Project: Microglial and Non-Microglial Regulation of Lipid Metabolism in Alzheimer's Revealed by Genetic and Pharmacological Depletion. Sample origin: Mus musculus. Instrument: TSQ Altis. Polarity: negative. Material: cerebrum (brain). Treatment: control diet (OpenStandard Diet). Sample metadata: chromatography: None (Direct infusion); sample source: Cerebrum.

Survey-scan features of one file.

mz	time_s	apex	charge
819.1	45	5.2e4	-
611.5	45	4.7e4	-
929.1	45	4.5e4	1
991.6	45	3.7e4	-
960.5	45	3.3e4	-
963.9	45	2.5e4	-
982.9	45	2.4e4	-
889.6	46	8.6e4	-
906.7	46	5.3e4	-
645.4	46	4.3e4	-
987.2	46	3.9e4	-
947.9	46	3.6e4	-
893.9	46	3.4e4	1
713.0	46	3.0e4	-
901.2	46	2.6e4	-
675.8	47	5.4e4	-
693.8	47	5.2e4	-
724.1	47	5.1e4	-
916.6	47	4.8e4	-
847.3	47	3.9e4	-
977.9	47	3.8e4	-
828.0	47	3.6e4	-
955.7	47	3.6e4	-
937.0	47	3.4e4	-
910.3	47	3.4e4	-
813.9	47	3.4e4	-
900.8	47	2.7e4	-
620.0	47	5.7e4	-
629.2	47	4.6e4	-
759.3	47	4.4e4	-
927.3	47	4.0e4	-
826.6	47	4.0e4	-
609.6	47	3.8e4	-
944.7	48	5.3e4	-
757.1	48	4.9e4	-
723.1	48	4.8e4	-
781.4	48	4.0e4	-
872.8	48	3.8e4	-
829.1	48	3.8e4	-
607.5	48	3.7e4	-
669.7	48	3.6e4	-
647.5	48	3.4e4	-
982.6	48	3.3e4	-
945.4	48	3.1e4	-
614.3	48	3.1e4	-
648.3	48	2.9e4	-
913.0	48	2.6e4	-
995.2	48	2.3e4	-
709.9	49	5.8e4	-
702.7	49	4.8e4	-
878.8	49	4.5e4	-
610.4	49	4.2e4	-
690.7	49	4.2e4	-
955.0	49	3.0e4	-
956.3	49	2.6e4	-
999.5	49	2.3e4	-
997.6	49	1.5e4	-
754.8	50	7.5e4	-
603.2	50	6.5e4	-
730.4	50	6.4e4	-
753.9	50	6.2e4	-
854.9	50	5.6e4	-
689.2	50	5.4e4	-
699.4	50	5.4e4	-
623.9	50	5.0e4	-
646.3	50	4.9e4	-
638.6	50	4.8e4	-
705.6	50	4.3e4	-
908.9	50	3.9e4	-
984.1	50	3.8e4	-
868.9	50	3.1e4	-
917.0	50	3.1e4	-
938.7	50	3.0e4	-
961.0	50	3.0e4	-
784.9	51	5.2e4	-
813.0	51	4.6e4	-
670.6	51	3.9e4	-
998.0	51	2.6e4	-
737.8	51	5.0e4	-
632.2	51	5.0e4	-
691.5	51	3.8e4	-
827.0	51	3.6e4	-
937.3	51	3.3e4	-
936.5	51	2.4e4	-
759.9	52	6.8e4	-
760.9	52	5.7e4	-
725.0	52	4.5e4	-
934.9	52	2.8e4	-
983.9	52	2.6e4	-
932.8	52	2.6e4	-
700.2	53	6.2e4	-
666.5	53	3.8e4	-
964.2	53	3.1e4	-
941.1	54	3.1e4	-
978.6	54	2.8e4	-
980.1	54	2.3e4	-
808.2	55	5.6e4	-
861.5	55	4.7e4	-
925.2	55	3.1e4	-
742.4	55	8.5e4	-
712.0	55	6.7e4	-
971.7	55	3.6e4	-
981.1	55	3.0e4	-
738.2	57	6.8e4	-
721.5	57	4.9e4	-
899.6	57	3.7e4	-
